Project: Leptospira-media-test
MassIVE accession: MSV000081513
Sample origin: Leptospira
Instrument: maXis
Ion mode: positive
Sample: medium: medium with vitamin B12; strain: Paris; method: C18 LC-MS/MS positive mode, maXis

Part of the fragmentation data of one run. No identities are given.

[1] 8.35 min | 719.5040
184.0766 1; 283.2722 1
284.2721 1; 309.2829 4
311.3014 3; 716.4150 2
716.4766 5; 717.1077 1
717.4866 10; 719.5044 100

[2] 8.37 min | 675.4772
199.1379 1; 283.2726 2
284.2753 2; 309.2848 3
311.3017 4; 672.0803 1
672.4078 3; 673.0735 1
673.4603 11; 675.4770 100

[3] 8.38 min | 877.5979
133.0854 2; 177.1149 1
199.1380 4; 309.2838 9
310.2901 3; 873.5693 6
874.0549 2; 874.5695 7
875.5703 3; 877.6003 100

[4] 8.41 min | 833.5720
133.0882 2; 199.1369 3
309.2833 9; 310.2898 6
829.5486 5; 830.0260 2
830.5420 6; 831.5372 4
833.5741 100

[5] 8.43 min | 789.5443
199.1275 3; 309.2825 6
310.2874 2; 785.5254 4
785.9806 3; 786.1524 8
786.5099 10; 787.1599 8
787.5243 2; 789.5446 100

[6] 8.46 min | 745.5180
309.2823 6; 311.2938 5
742.4861 13; 743.5026 8
745.5222 100

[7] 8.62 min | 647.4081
311.3015 20; 312.3019 5
645.4658 9; 647.4107 100

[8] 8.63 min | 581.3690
311.2623 5; 311.3000 59
312.3049 18; 579.3531 9
581.3694 100

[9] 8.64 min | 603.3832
133.0872 1; 311.2988 18
312.3046 5; 601.3808 1
601.4291 1; 603.3819 100

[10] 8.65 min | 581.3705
133.0866 3; 222.1299 1
311.3003 19; 312.3044 4
579.3547 2; 581.3684 100

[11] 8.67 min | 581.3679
89.0627 1; 109.1044 1
111.0462 1; 177.1158 1
311.2997 20; 312.3024 3
313.3081 1; 435.2331 1
579.3611 1; 581.3667 100

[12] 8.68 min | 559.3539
89.0629 1; 133.0885 2
155.0677 1; 311.2438 1
311.3003 23; 312.3046 6
435.2342 1; 556.3419 1
557.4092 3; 559.3542 100

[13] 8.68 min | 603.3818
311.2998 22; 312.3057 4
313.3011 3; 537.8486 2
601.4307 13; 603.3802 100

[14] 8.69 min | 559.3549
99.0459 1; 133.0850 1
261.1339 1; 311.3003 20
312.3051 6; 313.3065 1
557.4146 5; 559.3536 100

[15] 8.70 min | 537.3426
133.0866 3; 282.2873 1
311.2995 29; 312.3051 7
313.3076 1; 497.2952 1
537.3403 100

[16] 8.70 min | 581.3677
133.0872 3; 167.0544 2
311.2993 23; 312.2995 5
313.3056 2; 579.3603 2
581.3687 100

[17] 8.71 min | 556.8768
109.1041 6; 122.0685 5
311.3002 100; 312.3055 21
313.3102 6; 331.1792 6

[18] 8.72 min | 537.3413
87.0451 1; 89.0611 2
95.0855 1; 133.0880 2
282.2852 1; 311.3002 32
312.3042 6; 313.3075 1
535.3264 1; 537.3410 100

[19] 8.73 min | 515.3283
311.2995 44; 312.3022 11
313.3083 2; 513.3848 11
515.3275 100

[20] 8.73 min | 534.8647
311.2375 5; 311.2999 100
312.3031 19

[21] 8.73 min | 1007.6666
133.0879 1; 311.3029 4
312.3050 2; 313.3075 1
1003.7144 1; 1004.6761 1
1005.6290 1; 1007.6639 100

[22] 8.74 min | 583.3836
89.0621 4; 133.0889 3
311.2995 17; 312.3061 4
580.3582 4; 581.3688 25
581.8715 21; 583.3841 100

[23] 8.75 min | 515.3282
89.0617 2; 133.0905 4
311.3002 65; 312.3033 10
313.3050 2; 512.8185 2
513.3846 15; 515.3281 100

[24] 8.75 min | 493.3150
87.0469 5; 311.2996 75
312.3030 12; 491.3087 8
493.3149 100

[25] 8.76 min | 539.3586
282.2828 1; 309.2860 1
311.2998 22; 312.3042 5
313.3065 1; 536.6226 1
537.2390 1; 537.3418 30
537.8414 16; 539.3571 100

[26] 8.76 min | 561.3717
311.3000 20; 312.3075 5
559.3533 15; 559.8511 11
561.3701 100

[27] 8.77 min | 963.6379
133.0902 1; 311.2997 5
312.3048 3; 313.3082 1
963.6376 100

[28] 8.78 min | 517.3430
89.0604 2; 311.3011 39
312.3033 7; 515.3264 23
515.8282 12; 517.3425 100

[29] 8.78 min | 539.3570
311.3023 21; 312.3026 7
537.2952 2; 537.3397 12
537.8386 5; 539.3559 100

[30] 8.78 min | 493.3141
95.0879 5; 133.0884 5
311.2984 100; 312.3049 25
493.3134 63

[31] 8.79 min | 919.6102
133.0895 1; 311.2991 5
312.3048 3; 313.3037 1
831.5614 1; 919.6109 100

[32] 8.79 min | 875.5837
311.3000 2; 312.3060 1
875.5840 100

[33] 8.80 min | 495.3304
89.0602 6; 133.0869 4
311.2997 40; 312.3033 11
493.2388 3; 493.3085 9
495.3307 100

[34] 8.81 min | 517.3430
311.3013 29; 312.2986 6
515.3270 11; 517.3433 100

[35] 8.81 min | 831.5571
311.3008 1; 312.2999 1
831.5568 100

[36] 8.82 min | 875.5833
89.0646 1; 133.0893 1
177.1130 1; 311.2981 10
312.3031 4; 313.3076 1
875.5834 100

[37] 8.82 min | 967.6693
311.3015 8; 312.3090 2
313.3042 1; 337.3138 1
831.5615 2; 832.5593 2
963.6367 5; 964.6377 4
965.6439 2; 967.6679 100

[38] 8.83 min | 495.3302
311.3015 23; 312.3041 5
493.3232 8; 495.3311 100

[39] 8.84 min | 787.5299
311.2982 1; 312.3048 1
787.5294 100

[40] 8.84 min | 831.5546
89.0616 2; 133.0878 2
177.1197 1; 311.2999 28
312.3029 6; 313.3022 2
355.3274 1; 813.5986 1
829.0432 1; 831.5574 100

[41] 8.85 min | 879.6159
311.3018 3; 312.3028 2
313.3065 1; 875.5836 2
876.5880 3; 877.5900 2
879.6154 100

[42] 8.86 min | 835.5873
311.3012 3; 312.3016 3
831.5568 3; 832.5566 5
833.5700 2; 835.5891 100

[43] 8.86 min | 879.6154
133.0866 1; 311.2988 3
312.3035 3; 313.3077 1
875.5832 1; 876.5893 2
877.5965 1; 879.6146 100

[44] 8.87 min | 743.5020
311.2988 1; 603.5463 1
743.5009 100

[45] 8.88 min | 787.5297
89.0627 3; 133.0852 4
184.0761 2; 309.2844 3
311.2998 100; 312.3040 19
313.3060 2; 769.5737 4
787.5305 87

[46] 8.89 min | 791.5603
311.2988 2; 312.3022 2
313.3020 1; 787.5237 1
788.5342 2; 789.5318 1
791.5612 100

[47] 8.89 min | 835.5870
311.2984 2; 312.3029 3
831.5522 1; 832.5635 2
833.5620 1; 835.5882 100

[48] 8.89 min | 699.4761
184.0735 4; 311.3010 5
699.4765 100

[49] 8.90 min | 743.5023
89.0656 4; 133.0872 9
177.1143 4; 311.2995 100
312.3016 17; 313.3071 4
355.3276 2; 725.5519 4
743.5021 46

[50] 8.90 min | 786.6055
133.0875 7; 177.1137 2
311.2989 100; 312.3032 23
769.5895 3; 786.6113 8

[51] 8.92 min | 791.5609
311.3008 2; 312.3022 2
787.5411 1; 788.5309 2
789.5364 1; 791.5613 100

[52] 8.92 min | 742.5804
133.0881 4; 311.2991 100
312.3039 19; 313.3039 3
725.5523 4; 742.5798 6

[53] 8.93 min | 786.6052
89.0608 5; 133.0876 8
177.1160 2; 311.2989 100
312.3031 22; 769.5696 2
786.6052 10

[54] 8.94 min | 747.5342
311.3029 1; 312.3030 1
313.3058 1; 744.5085 2
745.5147 1; 747.5330 100

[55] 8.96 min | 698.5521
89.0605 2; 133.0876 5
177.1155 2; 311.3007 100
312.3016 22

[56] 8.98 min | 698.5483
133.0862 7; 311.3000 100
312.3032 20; 401.3638 3

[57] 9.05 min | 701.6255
131.0867 6; 355.3036 12
384.3315 100; 385.3362 31
401.3585 51; 402.3622 16
665.6086 46; 666.6083 17
699.4856 16; 699.9908 14

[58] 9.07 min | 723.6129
579.5353 3; 723.6107 100

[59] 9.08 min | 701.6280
355.3060 7; 384.3322 100
385.3352 25; 386.3412 4
401.3586 42; 402.3616 15
665.6065 29; 666.6104 13
667.6108 4; 699.4861 6

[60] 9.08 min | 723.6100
723.4920 2; 723.6110 100

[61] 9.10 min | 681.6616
100.1132 11; 364.3676 24
365.3711 5; 381.3891 100
382.3951 25; 645.6360 80
646.6406 49; 647.6400 10
663.6471 11; 681.6597 5

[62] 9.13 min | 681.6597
100.1141 8; 364.3638 23
365.3654 9; 381.3882 100
382.3929 23; 645.6369 91
646.6403 34; 647.6436 11
663.6508 8; 664.6476 8

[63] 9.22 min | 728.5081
117.0935 5; 728.5068 100

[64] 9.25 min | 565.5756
281.3006 18; 282.2830 100
283.2848 17; 299.3095 24
300.3180 9; 309.3318 15
310.3154 99; 311.3162 16
327.3442 30; 565.5730 12

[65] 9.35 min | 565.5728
281.3012 17; 282.2822 93
283.2867 19; 299.3090 31
300.3134 7; 309.3324 14
310.3160 100; 311.3148 20
327.3418 26; 565.5737 8

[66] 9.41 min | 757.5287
184.0758 5; 505.3361 4
601.5211 6; 602.5314 5
617.5250 7; 755.4536 8
757.5269 100

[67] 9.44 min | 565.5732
281.2975 15; 282.2837 100
283.2876 23; 299.3110 28
309.3298 17; 310.3147 88
311.3179 22; 327.3409 22
328.3429 9; 565.5742 10

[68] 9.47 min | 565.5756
281.3003 17; 282.2839 100
283.2860 18; 299.3100 31
300.3121 8; 309.3311 14
310.3157 95; 311.3205 19
327.3414 36; 565.5733 11

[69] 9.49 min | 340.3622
71.0880 3; 88.0768 17
340.3622 100

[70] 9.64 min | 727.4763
704.4722 6; 704.9787 5
724.6144 4; 727.4775 100

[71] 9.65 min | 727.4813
283.2668 5; 533.3288 6
727.4753 100

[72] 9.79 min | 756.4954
87.0463 3; 649.4156 3
733.4979 5; 733.9966 4
756.4984 100

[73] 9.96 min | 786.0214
200.1227 5; 533.3333 4
763.0223 6; 786.0209 100

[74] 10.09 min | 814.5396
117.0915 4; 649.4147 4
814.5394 100

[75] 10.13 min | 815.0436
475.2902 5; 815.0381 100

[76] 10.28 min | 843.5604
87.0449 6; 309.2800 4
417.2484 3; 475.2905 5
533.3375 4; 707.4640 4
708.4560 3; 820.5474 3
841.5938 3; 843.5587 100

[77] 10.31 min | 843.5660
87.0428 3; 200.1283 6
475.2890 4; 707.4477 4
841.0801 4; 843.5629 100

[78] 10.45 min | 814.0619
89.0595 7; 133.0860 25
227.2036 32; 255.2340 100
256.2375 17; 283.2651 71
284.2675 15; 309.2759 6
311.2960 31; 312.3018 6

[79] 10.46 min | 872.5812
87.0453 10; 133.0892 8
255.2346 29; 283.2664 14
309.2812 17; 311.2988 11
533.3337 7; 870.5811 10
871.0684 10; 872.5836 100

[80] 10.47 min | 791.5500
89.0591 17; 133.0882 18
177.1178 8; 227.2018 37
255.2339 85; 256.2391 15
283.2665 100; 284.2721 23
311.2974 34; 312.2968 7

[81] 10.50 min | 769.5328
133.0865 15; 177.1148 7
227.2027 40; 255.2329 100
256.2393 9; 283.2659 86
284.2699 19; 309.2752 7
311.2971 47; 375.2034 7

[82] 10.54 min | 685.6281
105.0679 10; 384.3293 62
385.3318 16; 386.3447 100
387.3493 32; 401.3571 25
403.3717 20; 404.3731 10
667.6201 26; 668.6231 11

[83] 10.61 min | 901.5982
87.0451 6; 269.2477 11
281.2505 7; 283.2631 11
307.2657 9; 309.2789 19
475.2926 8; 649.4199 8
765.5093 8; 901.5980 100

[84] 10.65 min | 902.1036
269.2523 19; 283.2659 19
307.2643 9; 309.2815 24
475.2932 11; 533.3309 9
707.4564 8; 899.1287 8
900.0918 8; 902.1024 100

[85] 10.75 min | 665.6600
100.1127 18; 364.3598 17
366.3696 20; 381.3862 100
382.3894 29; 383.4023 100
384.4081 14; 647.6521 96
648.6476 35; 649.6583 19

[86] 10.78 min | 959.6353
133.0877 11; 177.1142 6
255.2362 5; 283.2656 100
284.2687 24; 309.2782 5
311.2958 4; 957.1139 3
957.6288 4; 959.6237 27

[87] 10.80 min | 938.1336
89.0611 5; 133.0870 13
177.1120 5; 255.2348 6
283.2659 100; 284.2682 20
285.2719 3; 309.2806 7
311.2953 6; 935.1190 4

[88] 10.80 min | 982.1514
133.0869 11; 177.1122 4
255.2334 4; 283.2652 100
284.2674 20; 309.2790 8
311.2958 4; 979.6591 3
980.6094 3; 982.1418 31

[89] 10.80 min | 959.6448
89.0597 3; 133.0865 10
177.1123 5; 255.2320 5
283.2657 100; 284.2683 22
285.2722 3; 309.2814 6
311.2979 8; 331.1754 3

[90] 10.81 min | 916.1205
87.0450 4; 89.0603 4
133.0871 12; 177.1129 4
255.2350 5; 283.2652 100
284.2684 21; 309.2801 4
311.2961 5; 913.6193 3

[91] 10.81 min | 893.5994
133.0861 9; 177.1125 3
255.2330 7; 283.2651 100
284.2689 16; 309.2792 3
311.2966 5; 375.2065 3

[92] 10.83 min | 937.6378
89.0610 3; 133.0872 8
177.1136 4; 255.2323 4
283.2658 100; 284.2677 24
285.2702 2; 309.2828 5
311.2966 4; 935.1260 2

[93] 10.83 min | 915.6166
89.0603 3; 133.0868 11
177.1143 5; 255.2352 5
283.2657 100; 284.2696 22
285.2695 2; 309.2832 3
311.2944 3; 375.2068 2

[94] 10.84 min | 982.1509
133.0869 12; 177.1139 5
255.2344 5; 283.2657 100
284.2698 19; 285.2715 3
309.2813 12; 311.2959 5
979.6595 3; 982.1393 45

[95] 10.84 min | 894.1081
89.0610 3; 133.0875 7
177.1142 4; 255.2343 6
283.2652 100; 284.2693 18
311.2942 4

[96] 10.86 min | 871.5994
89.0613 4; 133.0870 11
177.1128 4; 255.2331 3
283.2650 100; 284.2677 19
285.2724 4; 311.2946 4

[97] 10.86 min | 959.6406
89.0609 2; 133.0872 9
177.1132 3; 255.2343 6
283.2652 100; 284.2686 19
285.2751 2; 309.2823 10
310.2852 2; 311.2984 6

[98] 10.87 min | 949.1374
89.0605 4; 133.0876 9
177.1128 4; 255.2334 4
283.2655 100; 284.2693 20
309.2811 10; 311.2959 6
945.0863 4; 945.5931 6

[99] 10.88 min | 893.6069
89.0603 3; 133.0867 8
177.1147 4; 255.2337 6
283.2657 100; 284.2688 20
285.2717 2; 311.2950 5

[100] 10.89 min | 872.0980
89.0606 3; 133.0868 9
177.1134 4; 255.2324 5
283.2654 100; 284.2685 22
311.2959 5

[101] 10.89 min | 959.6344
89.0608 4; 133.0865 11
177.1126 6; 255.2343 7
283.2657 100; 284.2688 23
309.2816 19; 310.2868 3
311.2980 6; 959.6237 36

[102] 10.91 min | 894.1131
89.0609 5; 133.0871 9
177.1129 4; 255.2347 5
283.2653 100; 284.2694 21
285.2718 3; 311.2971 6

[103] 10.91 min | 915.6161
89.0604 3; 133.0874 10
177.1139 4; 255.2336 6
283.2653 100; 284.2693 21
309.2814 6; 311.2962 8

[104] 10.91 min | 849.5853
89.0609 4; 133.0870 7
177.1139 5; 255.2334 6
283.2653 100; 284.2698 21
311.2968 5

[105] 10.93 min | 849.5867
89.0612 3; 133.0869 9
177.1132 4; 255.2334 6
283.2654 100; 284.2690 22
285.2730 3; 311.2970 6

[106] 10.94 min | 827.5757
133.0878 9; 177.1128 3
239.2381 2; 255.2327 5
283.2656 100; 284.2692 22
311.2973 6; 331.1797 3

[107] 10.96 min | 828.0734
89.0597 4; 133.0869 8
177.1139 4; 255.2341 5
283.2653 100; 284.2687 20
311.2984 6

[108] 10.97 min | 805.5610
89.0603 2; 133.0862 6
177.1111 3; 255.2340 5
283.2650 100; 284.2691 21
285.2710 4; 287.1524 2
311.2988 5

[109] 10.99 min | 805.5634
89.0618 4; 133.0872 7
177.1132 2; 255.2334 6
283.2654 100; 284.2693 25
285.2693 3; 311.2949 5

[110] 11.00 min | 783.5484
89.0621 3; 133.0868 10
255.2328 5; 283.2657 100
284.2690 22; 285.2745 4
309.2772 2; 311.3007 6
312.2990 2; 331.1766 2

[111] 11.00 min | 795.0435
133.0862 5; 239.2412 3
255.2344 3; 283.2158 3
283.2653 100; 284.2719 19
285.2717 4; 309.2782 2
311.2975 5; 791.5035 4

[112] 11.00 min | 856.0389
89.0600 4; 133.0885 8
177.1143 3; 255.2337 7
283.2657 100; 284.2680 19
309.2805 12; 310.2874 4
311.2991 8; 856.0391 27

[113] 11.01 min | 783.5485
89.0605 3; 133.0872 5
177.1136 3; 199.0985 3
255.2322 7; 283.2659 100
284.2693 20; 285.2682 3
311.2984 4; 331.1755 2

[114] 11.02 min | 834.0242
89.0592 3; 133.0885 8
177.1145 3; 255.2367 6
283.2650 100; 284.2686 20
295.0695 4; 309.2819 7
311.2954 8; 834.0253 32

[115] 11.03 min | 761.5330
89.0603 3; 133.0872 6
177.1143 6; 255.2339 7
283.2659 100; 284.2693 14
287.1518 3; 309.2778 3
311.2981 4; 331.1759 3

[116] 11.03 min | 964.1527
89.0604 6; 133.0869 16
177.1151 7; 283.2640 16
309.2816 100; 310.2851 28
311.2888 5; 960.1279 5
960.6334 8; 961.1504 5

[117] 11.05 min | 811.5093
89.0608 4; 133.0856 4
239.2373 4; 255.2341 5
283.2663 100; 284.2697 17
309.2757 5; 311.2970 5
783.5293 3; 811.5086 46

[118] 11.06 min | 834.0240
89.0616 4; 133.0872 5
251.0404 3; 255.2332 7
283.2654 100; 284.2678 16
309.2815 15; 310.2834 4
311.2979 9; 834.0263 38
